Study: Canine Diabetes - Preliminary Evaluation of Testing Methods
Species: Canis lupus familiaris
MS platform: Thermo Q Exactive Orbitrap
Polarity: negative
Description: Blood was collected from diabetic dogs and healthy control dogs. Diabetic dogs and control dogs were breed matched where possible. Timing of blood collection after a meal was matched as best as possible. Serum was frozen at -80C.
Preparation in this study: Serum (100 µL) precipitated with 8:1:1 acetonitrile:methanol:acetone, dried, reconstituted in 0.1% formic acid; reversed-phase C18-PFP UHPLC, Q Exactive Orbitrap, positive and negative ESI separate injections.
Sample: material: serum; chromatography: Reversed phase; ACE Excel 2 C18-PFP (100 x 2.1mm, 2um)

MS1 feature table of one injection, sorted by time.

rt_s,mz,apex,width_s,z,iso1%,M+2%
899,316.7791,4.3e4,91,-,-,-
899,184.0629,4.2e4,4,-,-,-
899,121.0405,4.0e4,19,-,-,-
899,140.0467,3.9e4,3,-,-,-
899,189.0780,3.7e4,7,-,-,-
899,187.0623,3.6e4,7,-,-,-
899,120.0203,3.5e4,14,-,-,-
899,144.0566,3.3e4,9,-,-,-
899,198.0783,3.1e4,3,-,-,-
899,141.0669,2.9e4,28,-,-,-
899,161.9136,2.9e4,19,-,-,-
899,173.0823,2.9e4,9,-,-,-
899,847.5680,2.8e4,22,-,-,-
899,160.0515,2.8e4,7,-,-,-
900,197.8079,4.7e4,77,-,-,-
901,91.0297,8.7e4,39,-,-,-
901,195.8109,3.2e4,12,-,-,-
903,99.9254,2.8e5,8,-,-,-
903,92.0831,6.7e4,7,-,-,-
903,923.5821,9.1e4,76,-,-,-
903,820.5627,4.1e4,106,-,-,-
903,150.9343,3.9e4,75,-,-,-
903,994.5087,2.8e4,4,1,66,-
905,271.2278,1.7e5,3,-,-,-
905,297.2432,5.0e4,3,-,-,-
907,928.5288,8.3e4,77,-,-,-
907,90.0093,3.8e4,16,-,-,-
907,269.2120,5.9e4,4,-,-,-
908,142.0408,5.1e4,14,-,-,-
908,144.0566,3.7e4,13,-,-,-
908,155.0362,3.0e4,11,-,-,-
908,141.0207,3.0e4,5,-,-,-
909,845.5655,5.7e4,65,-,-,-
910,198.0782,3.1e4,13,-,-,-
911,927.5248,1.8e5,138,-,-,-
911,175.0624,4.6e4,19,-,-,-
911,162.0673,3.5e4,12,-,-,-
911,113.0353,3.4e4,7,-,-,-
911,180.0594,3.2e4,4,-,-,-
911,184.0627,3.1e4,10,-,-,-
912,91.0298,1.0e5,66,-,-,-
912,90.0093,7.2e4,6,-,-,-
912,104.0251,6.8e4,7,-,-,-
912,134.0724,4.9e4,14,-,-,-
912,138.0671,4.7e4,37,-,-,-
912,164.0466,3.8e4,8,-,-,-
912,95.0249,3.5e4,13,-,-,-
912,160.0628,2.8e4,9,-,-,-
913,92.0838,7.1e4,6,-,-,-
913,82.0294,3.5e4,8,-,-,-
914,926.5220,2.8e5,139,-,-,-
914,846.5633,4.6e4,66,-,-,-
914,297.2434,3.2e4,6,-,-,-
915,150.0308,3.4e4,13,-,-,-
915,146.0724,2.8e4,11,-,-,-
916,189.0780,3.0e4,4,-,-,-
917,922.5787,1.3e5,141,-,-,-
917,929.5311,3.5e4,17,-,-,-
921,129.0561,2.9e4,3,-,-,-
924,92.0835,7.0e4,6,-,-,-
925,90.0093,6.0e4,6,-,-,-
925,338.7610,3.4e4,29,-,-,-
925,95.0249,3.0e4,5,-,-,-
925,97.0406,2.8e4,6,-,-,-
926,104.0251,7.1e4,4,-,-,-
926,220.1468,5.9e4,4,-,-,-
926,159.0675,5.3e4,8,-,-,-
926,147.0674,4.9e4,10,-,-,-
926,198.0784,4.4e4,5,-,-,-
926,175.0623,4.3e4,8,-,-,-
926,194.9735,3.9e4,12,-,-,-
926,134.0724,3.8e4,12,-,-,-
926,82.0294,3.7e4,4,-,-,-
926,184.0627,3.7e4,10,-,-,-
926,144.0566,3.5e4,4,-,-,-
926,155.0363,3.3e4,6,-,-,-
926,121.0405,3.0e4,5,-,-,-
928,277.2171,4.2e4,3,-,-,-
928,117.0599,9.0e4,7,-,-,-
929,99.9254,3.2e5,28,-,-,-
930,116.7954,8.2e4,6,-,-,-
932,92.0829,5.5e4,3,-,-,-
932,116.9620,1.6e5,84,-,-,-
933,90.0093,1.1e5,3,-,-,-
933,104.0251,7.7e4,3,-,-,-
933,97.0406,3.6e4,3,-,-,-
933,82.0406,3.2e4,32,-,-,-
935,340.8590,3.2e4,29,-,-,-
935,929.5316,3.0e4,17,-,-,-
936,299.9191,2.8e4,10,-,-,-
936,116.8948,1.6e5,82,-,-,-
938,286.8409,8.6e4,93,-,-,-
940,313.0784,3.3e5,5,1,27,13
940,240.0596,1.1e5,5,-,-,-
940,581.1405,9.2e4,5,1,51,37
940,117.0606,7.9e4,4,-,-,-
940,223.0277,7.2e4,5,-,-,-
940,241.0562,6.7e4,5,-,-,-
943,92.0834,7.2e4,5,-,-,-
943,186.0785,6.6e4,8,-,-,-
943,104.0251,6.3e4,3,-,-,-
943,144.0566,4.3e4,12,-,-,-
943,284.8413,4.0e4,107,-,-,-
943,162.0672,3.5e4,9,-,-,-
944,214.8592,1.4e5,141,-,-,-
944,220.8489,1.4e5,194,-,-,-
944,327.2327,9.4e4,3,-,-,-
944,221.8493,3.1e4,8,-,-,-
948,375.1312,4.2e4,3,-,-,-
948,112.9987,8.9e4,11,-,-,-
948,83.9301,3.1e4,22,-,-,-
949,218.8532,4.0e5,194,-,-,-
949,252.9032,9.8e4,138,-,-,-
949,117.0609,7.5e4,5,-,-,-
949,264.8590,3.9e4,81,-,-,-
949,116.7984,3.6e4,7,-,-,-
950,354.8285,4.4e4,7,-,-,-
950,200.8589,4.4e4,91,-,-,-
951,186.0784,8.5e4,3,-,-,-
951,172.0627,6.9e4,8,-,-,-
951,175.0623,6.3e4,3,-,-,-
951,177.0781,4.8e4,4,-,-,-
951,198.0783,4.7e4,6,-,-,-
951,184.0628,4.7e4,4,-,-,-
951,155.0363,4.4e4,7,-,-,-
951,173.0829,4.3e4,3,-,-,-
951,177.0407,4.1e4,8,-,-,-
951,189.0781,3.7e4,12,-,-,-
951,160.0516,3.5e4,4,-,-,-
951,213.0894,3.0e4,13,-,-,-
951,150.0307,3.0e4,9,-,-,-
952,258.8450,3.2e4,55,-,-,-
953,92.0834,7.0e4,5,-,-,-
954,256.8462,4.4e5,141,-,-,-
954,257.8455,9.2e4,140,-,-,-
954,254.8517,5.5e4,129,-,-,-
954,198.8969,3.1e4,18,-,-,-
955,217.8537,2.8e5,177,-,-,-
955,137.8917,1.7e5,64,-,-,-
955,180.8400,2.9e4,18,-,-,-
955,99.9254,3.2e5,66,-,-,-
955,353.1423,1.5e5,3,1,27,-
955,401.1476,1.5e5,4,-,-,-
955,253.2170,9.4e4,3,-,-,-
955,403.1426,7.5e4,3,-,-,-
955,382.1449,3.9e4,3,-,-,-
955,473.0785,3.8e4,3,-,-,-
955,469.1351,3.3e4,3,-,-,-
955,321.2046,2.9e4,3,-,-,-
956,132.9002,2.4e5,60,-,-,-
957,116.9631,1.4e5,27,-,-,-
957,119.9330,6.1e4,179,-,-,-
958,145.0518,3.6e5,7,1,7,-
958,121.0520,1.5e5,5,-,-,-
958,186.0785,1.1e5,4,-,-,-
958,371.2202,8.2e4,4,-,-,-
958,191.0573,5.9e4,6,-,-,-
958,150.0672,5.7e4,7,-,-,-
958,451.1632,5.6e4,4,-,-,-
958,117.0614,5.5e4,6,-,-,-
958,173.0828,5.1e4,4,-,-,-
958,184.0628,5.0e4,6,-,-,-
958,187.0624,4.9e4,4,-,-,-
958,155.0364,4.7e4,7,-,-,-
958,162.0673,4.3e4,4,-,-,-
958,190.0735,4.1e4,7,-,-,-
958,121.0405,4.1e4,7,-,-,-
958,188.0576,4.1e4,6,-,-,-
958,189.0780,3.9e4,5,-,-,-
958,140.0467,3.9e4,5,-,-,-
958,159.0308,3.7e4,6,-,-,-
958,161.0830,3.5e4,5,-,-,-
958,164.0466,3.5e4,5,-,-,-
958,182.0472,3.4e4,6,-,-,-
958,160.0629,3.4e4,6,-,-,-
958,196.0626,3.3e4,4,-,-,-
958,127.0515,3.2e4,4,-,-,-
958,147.0309,3.2e4,6,-,-,-
958,173.0467,3.1e4,7,-,-,-
958,169.0519,3.1e4,14,-,-,-
958,216.0890,3.0e4,6,-,-,-
958,127.8972,2.8e4,10,-,-,-
959,131.0362,3.4e5,6,-,-,-
959,175.0624,6.2e4,5,-,-,-
959,198.0784,5.6e4,7,-,-,-
959,144.0566,5.1e4,7,-,-,-
959,134.0724,4.6e4,5,-,-,-
959,332.8462,3.9e4,59,-,-,-
959,133.0406,3.2e4,5,-,-,-
960,170.0471,3.8e4,5,-,-,-
960,177.0781,3.7e4,7,-,-,-
960,116.9616,1.6e5,72,-,-,-
961,176.8590,4.9e4,51,-,-,-
961,223.7981,4.6e4,16,-,-,-
961,288.8365,4.2e4,15,-,-,-
961,208.0542,3.7e4,15,-,-,-
961,714.5082,3.2e4,21,-,-,-
961,221.8493,2.8e4,14,-,-,-
962,994.5083,2.8e4,15,-,-,-
963,92.0834,6.8e4,2,-,-,-
963,205.9662,1.8e5,32,-,-,-
963,174.8635,1.2e5,148,-,-,-
963,112.9987,8.9e4,9,-,-,-
963,186.0784,6.5e4,4,-,-,-
963,147.0674,6.0e4,7,-,-,-
963,191.0572,5.2e4,39,-,-,-
963,134.0725,5.1e4,4,-,-,-
963,164.0466,4.1e4,3,-,-,-
963,184.0627,3.9e4,3,-,-,-
963,121.0405,3.6e4,4,-,-,-
963,142.9241,3.5e4,66,-,-,-
963,160.0628,3.2e4,8,-,-,-
963,196.9719,3.0e4,7,-,-,-
964,318.7787,5.6e4,140,-,-,-
964,324.8338,3.3e4,68,-,-,-
964,82.0294,2.9e4,7,-,-,-
968,800.5447,3.4e4,12,-,-,-
969,117.0600,6.4e4,15,-,-,-
969,116.7948,5.6e4,9,-,-,-
972,116.8954,1.5e5,32,-,-,-
972,320.8906,3.5e4,21,-,-,-
972,163.0625,1.9e5,9,-,-,-
972,122.0360,1.8e5,9,-,-,-
972,136.0515,1.7e5,23,-,-,-
972,123.9019,1.7e5,61,-,-,-
972,133.0519,1.4e5,27,1,6,-
972,148.0516,1.2e5,8,-,-,-
972,90.0093,1.1e5,3,-,-,-
972,125.9000,1.1e5,66,-,-,-
972,107.0250,1.0e5,15,-,-,-
972,149.0465,1.0e5,23,-,-,-
972,108.0202,1.0e5,7,-,-,-
972,104.0252,8.8e4,4,-,-,-
972,172.0628,7.4e4,3,-,-,-
972,150.0672,7.0e4,7,-,-,-
972,138.0671,7.0e4,11,-,-,-
972,95.0249,4.6e4,6,-,-,-
972,184.0627,4.4e4,24,-,-,-
972,121.0405,4.3e4,7,-,-,-
972,162.0673,4.2e4,8,-,-,-
972,155.0363,4.0e4,8,-,-,-
972,82.0294,3.8e4,4,-,-,-
972,97.0405,3.7e4,8,-,-,-
972,108.0566,3.4e4,6,-,-,-
972,135.0311,3.1e4,4,-,-,-
972,82.0406,3.0e4,17,-,-,-
972,140.0467,3.0e4,7,-,-,-
973,142.9290,3.9e5,201,-,-,-
973,118.9326,3.8e5,202,-,-,-
973,427.1632,2.7e5,5,1,20,43
973,102.9326,2.6e5,233,-,-,-
973,98.9389,2.5e5,98,-,-,-
973,162.9310,2.3e5,15,-,-,-
973,347.2203,1.0e5,5,-,-,-
973,661.3989,8.6e4,3,-,-,-
973,325.2381,8.4e4,3,-,-,-
973,398.1318,5.6e4,3,-,-,-
973,137.9864,5.4e4,27,-,-,-
973,118.9922,5.3e4,177,-,-,-
973,499.0940,5.2e4,4,-,-,-
973,408.1607,5.2e4,4,-,-,-
973,119.9241,5.0e4,10,-,-,-
973,158.9408,4.5e4,14,-,-,-
973,82.9537,4.5e4,60,-,-,-
973,495.1508,4.2e4,4,-,-,-
973,417.1349,3.6e4,4,-,-,-
973,415.2073,3.5e4,3,-,-,-
973,377.1633,3.3e4,3,-,-,-
973,425.1629,3.1e4,3,-,-,-
973,473.2823,2.9e4,5,-,-,-
973,163.9313,2.8e4,7,-,-,-
974,83.9301,3.6e4,20,-,-,-
974,740.5243,3.4e4,18,-,-,-
974,138.9706,3.1e4,39,-,-,-
975,92.0836,8.1e4,6,-,-,-
975,533.1813,7.1e4,13,-,-,-
976,175.0624,8.3e4,8,-,-,-
976,182.9212,5.8e4,141,-,-,-
976,198.0783,5.6e4,8,-,-,-
976,134.0724,5.3e4,23,-,-,-
976,202.0732,5.1e4,6,-,-,-
976,189.0780,4.8e4,6,-,-,-
976,160.0628,4.5e4,4,-,-,-
976,187.0622,4.3e4,6,-,-,-
976,190.0734,3.9e4,10,-,-,-
976,160.0517,3.8e4,6,-,-,-
976,135.0677,3.8e4,6,-,-,-
976,146.0723,3.5e4,7,-,-,-
976,173.0466,3.4e4,7,-,-,-
976,111.0198,3.3e4,8,-,-,-
976,170.0472,3.2e4,7,-,-,-
976,146.0362,3.1e4,11,-,-,-
976,225.0892,2.9e4,6,-,-,-
976,213.0893,2.8e4,7,-,-,-
976,183.0675,2.8e4,8,-,-,-
977,156.0565,3.3e4,7,-,-,-
978,605.4055,2.1e5,12,1,38,11
979,283.2640,7.0e4,9,1,27,-
980,383.1894,1.3e5,10,1,29,-
981,431.1946,1.2e5,8,-,-,-
981,433.1898,4.5e4,8,-,-,-
981,116.7953,6.1e4,8,-,-,-
981,117.0600,6.0e4,6,-,-,-
981,412.1921,2.9e4,8,-,-,-
983,90.0093,6.7e4,6,-,-,-
983,299.2591,2.8e4,4,-,-,-
984,92.0829,4.0e4,5,-,-,-
985,877.5085,2.8e4,6,1,54,-
986,91.0298,1.0e5,27,-,-,-
986,120.0203,5.3e4,25,-,-,-
988,157.0518,1.6e5,27,-,-,-
988,132.0566,1.5e5,9,-,-,-
988,124.0516,1.5e5,20,-,-,-
988,118.0409,1.4e5,25,-,-,-
988,134.0359,1.3e5,23,-,-,-
988,205.9371,1.3e5,26,-,-,-
988,171.0675,9.5e4,10,-,-,-
988,159.0675,8.6e4,14,-,-,-
988,123.0564,8.6e4,13,-,-,-
988,194.9735,8.5e4,19,-,-,-
988,186.0784,7.8e4,11,-,-,-
988,147.0674,7.2e4,13,-,-,-
988,177.0782,5.0e4,4,-,-,-
988,144.0566,5.0e4,4,-,-,-
988,198.0782,4.7e4,5,-,-,-
988,162.0673,4.1e4,5,-,-,-
988,121.0405,4.1e4,7,-,-,-
988,196.9719,3.9e4,10,-,-,-
988,223.7982,3.9e4,41,-,-,-
988,196.0626,3.8e4,5,-,-,-
988,187.0623,3.7e4,5,-,-,-
988,189.0781,3.6e4,10,-,-,-
988,161.0830,3.5e4,7,-,-,-
988,169.0520,3.5e4,5,-,-,-
988,188.0577,3.3e4,4,-,-,-
988,214.0734,3.1e4,6,-,-,-
988,210.0783,3.0e4,10,-,-,-
988,133.0406,3.0e4,9,-,-,-
988,165.0782,2.8e4,6,-,-,-
990,879.5946,3.7e4,35,-,-,-
991,221.8004,3.0e4,32,-,-,-
992,117.0602,7.5e4,5,-,-,-
993,203.9393,1.6e5,27,-,-,-
993,82.0294,2.9e4,8,-,-,-
994,92.0836,5.6e4,5,-,-,-
997,332.8462,4.0e4,41,-,-,-
997,858.6105,3.2e4,34,-,-,-
998,722.5131,7.5e4,17,-,-,-
998,150.9343,4.3e4,47,-,-,-
999,83.0245,4.4e5,4,-,-,-
999,902.5223,1.4e5,54,-,-,-
999,90.0093,1.0e5,4,-,-,-
999,104.0251,6.3e4,3,-,-,-
1000,882.6164,4.2e4,46,-,-,-
1000,293.1765,2.8e4,19,-,-,-
1001,165.0406,2.7e5,10,-,-,-
1001,655.1586,1.3e5,5,1,51,39
1001,240.0600,4.4e4,15,-,-,-
1001,91.0216,4.0e4,6,-,-,-
1001,903.5244,8.9e4,60,-,-,-
1001,223.0280,3.2e4,15,-,-,-
1001,723.5160,3.2e4,16,-,-,-
1003,116.7947,6.4e4,6,-,-,-
1003,878.5912,5.7e4,140,-,-,-
1004,116.7978,4.3e4,12,-,-,-
1005,148.0517,3.5e4,4,-,-,-
1005,149.0460,2.9e4,3,-,-,-
1006,98.9389,2.1e5,11,-,-,-
1006,880.6076,1.7e5,57,-,-,-
1006,264.8589,4.8e4,19,-,-,-
1007,805.5791,1.7e5,55,-,-,-
1007,92.0833,6.8e4,6,-,-,-
1007,852.5695,6.7e4,36,1,33,-
1007,196.9215,5.8e4,143,-,-,-
1007,144.9916,4.6e4,41,-,-,-
1007,340.8591,4.3e4,25,-,-,-
1007,288.8368,3.6e4,44,-,-,-
1007,117.0607,6.8e4,7,-,-,-
1007,178.8152,2.9e4,6,-,-,-
1007,922.4909,2.9e4,34,1,83,-
1008,99.9253,3.1e5,6,-,-,-
1008,121.9997,1.0e5,84,-,-,-
1008,881.6107,9.6e4,49,-,-,-
1008,138.8601,8.3e4,29,-,-,-
1008,833.6051,6.7e4,47,-,-,-
1009,748.5281,6.4e4,17,1,62,-
1010,156.0566,3.7e4,4,-,-,-
1010,144.0566,2.9e4,6,-,-,-
1010,850.5605,2.6e5,35,1,55,-
1010,185.9159,8.5e4,206,-,-,-
1010,354.8285,3.4e4,31,-,-,-
1011,804.5757,3.6e5,56,-,-,-
1011,92.0250,3.4e5,124,-,-,-
1011,138.8905,1.3e5,135,-,-,-
1011,213.0151,1.0e5,31,-,-,-
1011,176.8841,8.6e4,33,-,-,-
1011,171.8314,7.8e4,18,-,-,-
1011,119.9076,7.1e4,39,-,-,-
1011,806.5828,5.4e4,46,-,-,-
1011,168.9893,5.2e4,28,-,-,-
